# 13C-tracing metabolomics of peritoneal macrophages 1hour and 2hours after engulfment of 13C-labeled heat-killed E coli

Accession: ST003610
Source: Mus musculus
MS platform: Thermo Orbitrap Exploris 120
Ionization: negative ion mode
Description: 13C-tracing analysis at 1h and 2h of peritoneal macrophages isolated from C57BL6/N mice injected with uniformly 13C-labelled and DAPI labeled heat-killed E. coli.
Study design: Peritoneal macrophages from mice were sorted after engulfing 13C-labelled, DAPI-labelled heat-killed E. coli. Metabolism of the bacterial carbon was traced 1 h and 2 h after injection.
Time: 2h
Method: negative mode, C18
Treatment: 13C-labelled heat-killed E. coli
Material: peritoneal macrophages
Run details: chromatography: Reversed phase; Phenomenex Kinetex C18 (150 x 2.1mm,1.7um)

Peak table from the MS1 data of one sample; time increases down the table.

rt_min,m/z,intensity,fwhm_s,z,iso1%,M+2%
1.92,255.160,1.5e5,6,-,-,-
1.92,375.308,1.3e5,3,-,-,-
1.92,357.108,1.1e5,1,-,-,-
1.92,196.134,1.0e5,1,-,-,-
1.92,129.092,4.7e5,4,-,-,-
1.92,309.153,4.1e5,2,-,-,-
1.92,197.808,3.2e5,3,-,-,-
1.92,195.811,2.7e5,4,-,-,-
1.92,365.140,2.5e5,1,-,-,-
1.92,153.869,2.1e5,6,-,-,-
1.92,437.071,1.2e5,2,-,-,-
1.92,305.033,1.2e5,8,-,-,-
1.92,331.176,1.1e5,9,-,-,-
1.92,382.131,1.0e5,1,-,-,-
1.92,94.981,1.0e5,15,-,-,-
1.92,125.900,1.0e5,4,-,-,-
1.92,544.268,9.9e4,2,-,-,-
1.92,239.095,9.6e4,9,-,-,-
1.92,443.224,8.5e4,3,-,-,-
1.92,168.030,7.7e4,2,-,-,-
1.92,68.996,7.5e4,78,-,-,-
1.92,163.080,7.5e4,6,-,-,-
1.93,277.144,5.0e5,2,-,-,-
1.93,194.987,3.4e5,2,-,-,-
1.93,355.112,2.2e5,2,-,-,-
1.93,199.805,2.2e5,2,-,-,-
1.93,397.078,2.1e5,2,-,-,-
1.93,150.002,2.0e5,2,-,-,-
1.93,309.171,1.9e5,2,-,-,-
1.93,323.107,1.4e5,1,-,-,-
1.93,155.866,1.3e5,7,-,-,-
1.93,223.125,1.3e5,5,-,-,-
1.93,333.135,1.0e5,2,-,-,-
1.93,141.092,9.9e4,4,-,-,-
1.93,238.913,8.0e4,5,-,-,-
1.93,359.171,7.9e4,4,-,-,-
1.93,502.111,7.3e4,2,-,-,-
1.93,673.420,7.1e4,2,-,-,-
1.93,112.986,6.0e5,4,-,-,-
1.93,349.073,2.0e5,7,-,-,-
1.93,147.959,1.0e5,34,-,-,-
1.93,266.147,7.1e4,2,-,-,-
1.93,365.073,7.1e4,2,-,-,-
1.94,558.333,1.6e5,5,-,-,-
1.94,318.158,1.5e5,3,-,-,-
1.94,429.050,1.3e5,2,-,-,-
1.94,383.044,9.4e4,3,-,-,-
1.94,492.127,8.7e4,7,-,-,-
1.94,112.015,7.3e4,78,-,-,-
1.94,417.231,6.9e4,2,-,-,-
1.94,257.176,4.1e5,2,-,-,-
1.94,169.087,2.4e5,5,-,-,-
1.94,375.277,1.6e5,4,-,-,-
1.94,299.187,1.6e5,4,-,-,-
1.94,321.174,1.5e5,2,-,-,-
1.94,281.249,1.3e5,4,-,-,-
1.94,519.355,9.9e4,2,-,-,-
1.94,275.169,7.3e4,3,-,-,-
1.94,524.299,6.9e4,4,-,-,-
1.94,509.261,6.7e4,3,-,-,-
1.95,507.273,6.8e5,1,1,25,-
1.95,323.169,4.8e5,2,1,23,87
1.95,531.273,4.8e5,1,1,26,-
1.95,655.198,1.5e5,1,-,-,-
1.95,371.084,1.5e5,16,-,-,-
1.95,496.268,1.4e5,4,-,-,-
1.95,543.445,1.3e5,3,-,-,-
1.95,197.118,1.1e5,3,-,-,-
1.95,287.186,1.0e5,9,-,-,-
1.95,345.192,7.9e4,3,-,-,-
1.95,852.576,7.1e4,2,-,-,-
1.95,369.127,5.8e5,2,-,-,-
1.95,451.087,2.3e5,2,1,34,-
1.95,695.351,1.8e5,2,1,58,-
1.95,183.012,1.7e5,1,-,-,-
1.95,371.124,1.7e5,2,-,-,-
1.95,571.289,1.4e5,1,-,-,-
1.95,415.234,9.4e4,2,-,-,-
1.95,419.247,9.3e4,8,-,-,-
1.95,125.900,9.1e4,1,-,-,-
1.95,373.187,8.3e4,11,-,-,-
1.96,279.164,6.3e5,2,-,-,-
1.96,411.094,6.1e5,2,1,28,-
1.96,379.156,5.5e5,2,1,23,-
1.96,343.212,3.5e5,2,-,-,-
1.96,719.441,3.3e5,2,1,43,-
1.96,623.345,2.7e5,1,-,-,-
1.96,645.327,2.2e5,1,-,-,-
1.96,396.146,1.5e5,2,-,-,-
1.96,651.340,1.4e5,3,-,-,-
1.96,522.284,1.2e5,4,-,-,-
1.96,93.001,1.2e5,10,-,-,-
1.96,766.414,9.1e4,3,-,-,-
1.96,270.208,4.4e5,1,-,-,-
1.96,236.105,4.3e5,2,-,-,-
1.96,329.153,3.3e5,2,1,20,40
1.96,217.854,1.7e5,6,-,-,-
1.96,515.340,1.6e5,3,-,-,-
1.96,356.171,1.2e5,2,-,-,-
1.96,297.244,7.3e4,5,-,-,-
1.96,305.216,5.3e5,2,1,20,-
1.96,877.372,3.7e5,2,1,49,-
1.96,405.268,2.9e5,16,-,-,-
1.96,221.155,2.8e5,2,-,-,-
1.96,597.305,1.9e5,2,-,-,-
1.96,257.133,1.8e5,10,-,-,-
1.96,165.056,1.2e5,1,-,-,-
1.96,220.147,1.1e5,1,-,-,-
1.96,490.130,9.5e4,8,-,-,-
1.96,431.177,9.4e4,8,-,-,-
1.96,854.591,7.1e4,3,-,-,-
1.96,559.337,6.9e4,1,-,-,-
1.97,337.184,3.0e5,3,-,-,-
1.97,284.223,2.6e5,2,-,-,-
1.97,512.330,1.4e5,1,-,-,-
1.97,483.273,1.3e5,2,-,-,-
1.97,533.288,1.1e5,3,-,-,-
1.97,452.346,1.1e5,1,-,-,-
1.97,451.343,8.1e4,2,-,-,-
1.97,214.859,7.0e4,4,-,-,-
1.97,557.289,4.3e5,2,1,23,-
1.97,454.353,1.9e5,2,-,-,-
1.97,112.999,1.2e5,24,-,-,-
1.97,341.179,1.0e5,2,-,-,-
1.97,177.095,9.7e4,7,-,-,-
1.97,331.285,6.7e4,2,-,-,-
1.98,216.854,6.4e5,7,-,-,-
1.98,393.172,5.4e5,2,-,-,-
1.98,401.302,4.2e5,2,1,27,-
1.98,665.355,3.7e5,3,1,41,-
1.98,83.025,3.1e5,2,-,-,-
1.98,387.286,2.9e5,2,-,-,-
1.98,673.358,1.7e5,1,-,-,-
1.98,333.172,1.5e5,2,-,-,-
1.98,234.820,1.2e5,3,-,-,-
1.98,211.134,1.1e5,3,-,-,-
1.98,468.235,8.6e4,3,-,-,-
1.98,425.110,6.4e5,2,1,30,-
1.98,383.143,5.1e5,2,-,-,-
1.98,733.457,3.9e5,2,1,55,-
1.98,651.376,2.8e5,1,1,41,-
1.98,709.366,2.4e5,2,1,52,-
1.98,502.337,1.9e5,2,-,-,-
1.98,81.296,1.5e5,2,-,-,-
1.98,637.360,1.3e5,1,-,-,-
1.98,499.327,1.1e5,2,-,-,-
1.98,445.193,6.7e4,2,-,-,-
1.99,609.214,3.4e5,2,1,59,-
1.99,385.140,2.1e5,2,-,-,-
1.99,963.408,1.6e5,1,-,-,-
1.99,327.218,1.3e5,6,-,-,-
1.99,499.126,1.1e5,5,-,-,-
1.99,183.103,1.1e5,5,-,-,-
1.99,659.343,1.0e5,2,-,-,-
1.99,295.175,9.9e4,1,-,-,-
1.99,241.217,9.5e4,8,-,-,-
1.99,410.162,9.1e4,2,-,-,-
1.99,852.574,8.9e4,2,-,-,-
1.99,559.304,5.1e5,1,1,28,-
1.99,323.190,4.1e5,1,-,-,-
1.99,375.278,2.5e5,4,-,-,-
1.99,297.047,1.5e5,1,-,-,-
1.99,373.278,8.3e4,3,-,-,-
2.00,441.253,6.7e5,1,-,-,-
2.00,329.233,2.8e5,2,-,-,-
2.00,497.129,1.9e5,6,-,-,-
2.00,371.226,1.3e5,9,-,-,-
2.00,299.081,1.2e5,6,-,-,-
2.00,251.114,1.1e5,7,-,-,-
2.00,219.088,1.1e5,4,-,-,-
2.00,853.615,8.4e4,3,-,-,-
2.00,485.279,3.6e5,1,-,-,-
2.00,134.897,1.8e5,1,-,-,-
2.00,529.305,1.5e5,1,-,-,-
2.00,919.458,1.3e5,3,-,-,-
2.00,312.117,8.7e4,8,-,-,-
2.00,155.071,8.3e4,2,-,-,-
2.01,444.142,2.2e5,7,-,-,-
2.01,446.291,1.8e5,1,-,-,-
2.01,289.054,1.6e5,2,-,-,-
2.01,93.824,1.4e5,6,-,-,-
2.01,535.304,1.3e5,1,-,-,-
2.01,904.467,1.3e5,2,-,-,-
2.01,155.108,1.2e5,5,-,-,-
2.01,405.286,8.3e4,3,-,-,-
2.01,285.171,8.0e4,3,-,-,-
2.01,225.150,7.9e4,2,-,-,-
2.01,202.082,7.1e4,2,-,-,-
2.01,341.044,5.1e5,3,-,-,-
2.01,439.125,4.5e5,2,1,25,-
2.01,747.473,3.4e5,2,1,72,-
2.01,473.403,2.9e5,2,-,-,-
2.01,403.195,2.9e5,2,-,-,-
2.01,407.187,2.5e5,2,-,-,-
2.01,215.051,2.2e5,2,-,-,-
2.01,343.041,1.8e5,2,-,-,-
2.01,679.407,1.6e5,1,-,-,-
2.01,372.139,1.3e5,7,-,-,-
2.01,399.155,1.2e5,2,-,-,-
2.01,367.232,1.2e5,3,-,-,-
2.01,84.800,9.1e4,2,-,-,-
2.01,397.159,4.2e5,1,-,-,-
2.01,305.067,3.9e5,2,-,-,-
2.01,271.192,2.7e5,2,-,-,-
2.01,439.789,2.0e5,2,3,57,-
2.01,269.176,1.6e5,4,-,-,-
2.01,467.275,8.2e4,4,-,-,-
2.01,435.252,7.7e4,2,-,-,-
2.02,299.186,1.7e5,3,-,-,-
2.02,723.382,1.5e5,2,-,-,-
2.02,375.272,1.2e5,2,-,-,-
2.02,357.228,1.1e5,4,-,-,-
2.02,404.255,7.3e4,2,-,-,-
2.02,305.176,3.1e5,3,-,-,-
2.02,97.328,2.2e5,5,-,-,-
2.02,445.287,1.2e5,2,-,-,-
2.02,837.548,1.1e5,2,-,-,-
2.02,147.019,1.0e5,5,-,-,-
2.02,480.119,9.2e4,2,-,-,-
2.03,237.150,3.2e5,2,-,-,-
2.03,827.564,1.3e5,14,-,-,-
2.03,165.019,8.3e4,5,-,-,-
2.03,853.578,8.0e4,2,-,-,-
2.03,404.198,7.8e4,2,-,-,-
2.03,135.971,6.9e4,1,-,-,-
2.03,375.309,2.8e5,4,-,-,-
2.03,381.247,2.0e5,2,-,-,-
2.03,501.111,1.7e5,9,-,-,-
2.03,229.145,1.6e5,3,-,-,-
2.03,367.085,1.5e5,3,-,-,-
2.03,465.804,1.3e5,2,-,-,-
2.03,507.190,1.0e5,2,-,-,-
2.04,311.117,6.2e5,15,-,-,-
2.04,353.215,5.2e5,2,-,-,-
2.04,224.028,4.3e5,1,-,-,-
2.04,467.309,3.3e5,2,-,-,-
2.04,349.091,2.0e5,9,-,-,-
2.04,395.239,1.7e5,6,-,-,-
2.04,858.678,1.4e5,9,-,-,-
2.04,359.262,1.4e5,12,-,-,-
2.04,287.223,1.2e5,4,-,-,-
2.04,776.561,7.8e4,4,-,-,-
2.04,467.811,4.1e5,2,2,80,-
2.04,283.192,2.9e5,2,-,-,-
2.04,321.211,2.5e5,1,-,-,-
2.04,511.304,2.1e5,2,-,-,-
2.04,819.496,1.1e5,2,-,-,-
2.04,219.088,1.0e5,1,-,-,-
2.04,506.137,7.8e4,3,-,-,-
2.05,840.576,5.0e5,13,-,-,-
2.05,425.258,4.2e5,1,-,-,-
2.05,375.277,3.2e5,2,-,-,-
2.05,469.316,3.1e5,2,-,-,-
2.05,460.306,3.1e5,2,-,-,-
2.05,445.186,2.7e5,2,-,-,-
2.05,854.590,1.2e5,6,-,-,-
2.05,397.235,9.9e4,4,-,-,-
2.05,740.636,9.1e4,2,-,-,-
2.05,871.691,3.8e5,16,-,-,-
2.05,466.808,2.6e5,2,-,-,-
2.05,351.221,2.4e5,1,-,-,-
2.05,431.227,2.1e5,1,-,-,-
2.05,419.283,2.0e5,19,-,-,-
2.05,375.315,1.7e5,2,-,-,-
2.05,459.303,1.5e5,2,-,-,-
2.05,134.897,1.3e5,4,-,-,-
2.05,421.299,1.0e5,4,-,-,-
2.05,285.065,9.9e4,9,-,-,-
2.05,921.619,9.8e4,1,-,-,-
2.05,343.231,9.7e4,3,-,-,-
2.05,421.156,9.0e4,5,-,-,-
2.05,813.584,8.5e4,2,-,-,-
2.05,347.094,4.5e5,11,-,-,-
2.05,461.310,4.2e5,2,2,66,-
2.05,460.808,3.7e5,2,-,-,-
2.05,919.458,3.3e5,3,2,83,-
2.05,959.523,2.5e5,4,2,98,-
2.05,867.595,1.2e5,3,-,-,-
2.05,790.597,1.1e5,5,-,-,-
2.05,804.575,1.1e5,6,-,-,-
2.05,843.987,7.9e4,3,-,-,-
2.06,903.463,6.7e5,2,2,108,-
2.06,911.460,6.1e5,2,2,107,-
2.06,462.815,4.6e5,2,-,-,-
2.06,195.139,3.1e5,1,-,-,-
2.06,503.108,9.5e4,8,-,-,-
2.06,395.244,6.4e5,1,1,30,-
2.06,459.202,3.1e5,1,-,-,-
2.06,841.579,2.4e5,10,-,-,-
2.06,431.220,2.0e5,2,-,-,-
2.06,421.263,1.9e5,8,-,-,-
2.06,407.283,1.9e5,3,-,-,-
2.06,966.515,1.6e5,4,-,-,-
2.06,932.466,1.5e5,1,2,140,-
2.06,389.335,1.4e5,5,-,-,-
2.06,454.808,1.4e5,2,-,-,-
2.06,847.625,1.4e5,7,-,-,-
2.06,355.107,1.3e5,3,-,-,-
2.06,833.610,1.2e5,5,-,-,-
2.06,837.547,1.1e5,2,-,-,-
2.06,758.417,1.1e5,4,-,-,-
2.06,924.468,1.1e5,1,2,73,-
2.06,255.160,1.1e5,2,-,-,-
2.06,521.119,8.6e4,3,-,-,-
2.06,839.600,8.2e4,4,-,-,-
2.07,852.612,2.6e5,4,-,-,-
2.07,945.509,1.7e5,3,1,76,-
2.07,666.060,1.6e5,1,-,-,-
2.07,904.968,1.4e5,3,-,-,-
2.07,845.675,1.3e5,7,-,-,-
2.07,468.235,1.1e5,4,-,-,-
2.07,820.462,9.6e4,4,-,-,-
2.07,409.271,9.0e4,2,-,-,-
2.07,138.890,8.9e4,5,-,-,-
2.07,489.278,5.7e5,2,1,35,-
2.07,857.675,2.9e5,8,-,-,-
2.07,223.134,2.7e5,1,-,-,-
2.07,852.575,1.3e5,4,-,-,-
2.07,869.610,1.3e5,6,-,-,-
2.07,373.278,1.1e5,4,-,-,-
2.07,749.573,1.1e5,3,-,-,-
2.08,461.249,1.6e5,1,-,-,-
2.08,80.002,1.2e5,2,-,-,-
2.08,228.169,1.2e5,1,-,-,-
2.08,371.244,2.2e5,3,-,-,-
2.08,967.017,1.8e5,5,-,-,-
2.08,482.830,1.3e5,1,-,-,-
2.08,448.167,1.2e5,6,-,-,-
2.08,341.252,1.1e5,4,-,-,-
2.08,291.200,1.0e5,6,-,-,-
2.09,375.308,4.2e5,4,-,-,-
2.09,958.518,4.1e5,3,2,86,-
2.09,169.123,3.3e5,3,-,-,-
2.09,342.173,2.6e5,4,-,-,-
2.09,299.223,2.6e5,2,-,-,-
2.09,227.202,1.5e5,6,-,-,-
2.09,853.616,1.5e5,6,-,-,-
2.09,237.098,7.6e4,2,-,-,-
2.10,375.258,3.5e5,2,-,-,-
2.10,207.139,1.7e5,2,-,-,-
2.10,827.600,1.7e5,6,-,-,-
2.10,489.147,1.6e5,19,-,-,-
2.10,417.090,1.4e5,6,-,-,-
2.10,345.168,1.3e5,2,-,-,-
2.10,369.259,1.0e5,2,-,-,-
2.10,241.181,4.4e5,6,-,-,-
2.10,158.939,3.2e5,8,-,-,-
2.10,842.590,2.1e5,3,-,-,-
2.10,531.248,1.9e5,6,-,-,-
2.10,832.607,1.8e5,12,-,-,-
2.10,787.926,1.7e5,3,-,-,-
2.10,523.295,1.3e5,2,-,-,-
2.10,202.082,1.2e5,3,-,-,-
2.10,738.508,1.2e5,5,-,-,-
2.10,159.939,1.0e5,14,-,-,-
2.10,571.327,2.7e5,2,-,-,-
2.10,565.396,2.6e5,3,-,-,-
2.10,631.516,2.5e5,1,-,-,-
2.10,377.273,2.4e5,9,-,-,-
2.10,66.010,1.9e5,18,-,-,-
2.10,93.021,1.8e5,36,-,-,-
2.10,960.528,1.3e5,5,-,-,-
2.10,335.223,1.3e5,3,-,-,-
2.10,510.263,1.1e5,3,-,-,-
2.10,390.292,9.6e4,3,-,-,-
2.11,866.591,2.1e5,15,-,-,-
2.11,501.220,2.0e5,3,-,-,-
2.11,121.016,1.9e5,3,-,-,-
2.11,817.579,1.7e5,8,-,-,-
2.11,361.242,1.7e5,9,-,-,-
2.11,828.570,1.7e5,4,-,-,-
2.11,221.067,1.6e5,2,-,-,-
2.11,444.198,1.6e5,11,-,-,-
2.11,541.305,1.5e5,1,-,-,-
2.11,425.240,1.5e5,4,-,-,-
2.11,772.529,1.2e5,9,-,-,-
2.11,443.224,1.2e5,6,-,-,-
2.11,372.294,1.2e5,4,-,-,-
2.11,165.019,1.2e5,5,-,-,-
2.11,819.496,1.1e5,2,-,-,-
2.11,779.517,1.0e5,3,-,-,-
2.11,379.297,9.8e4,2,-,-,-
2.11,561.437,9.3e4,2,-,-,-
2.11,765.913,3.2e5,5,2,69,-
2.11,585.492,2.6e5,2,-,-,-
2.11,561.401,2.1e5,2,-,-,-
2.11,838.596,2.0e5,7,-,-,-
2.11,187.098,1.3e5,7,-,-,-
2.11,433.263,1.1e5,3,-,-,-
2.11,297.207,1.0e5,4,-,-,-
2.11,94.925,9.7e4,1,-,-,-
2.12,161.914,1.8e5,22,-,-,-
2.12,160.038,1.4e5,20,-,-,-
2.12,367.244,1.3e5,2,-,-,-
2.12,804.576,1.2e5,2,-,-,-
2.12,375.309,4.9e5,3,-,-,-
2.12,357.247,3.3e5,10,-,-,-
2.12,351.217,2.5e5,5,-,-,-
2.12,392.292,2.2e5,16,-,-,-
2.12,826.596,2.0e5,8,-,-,-
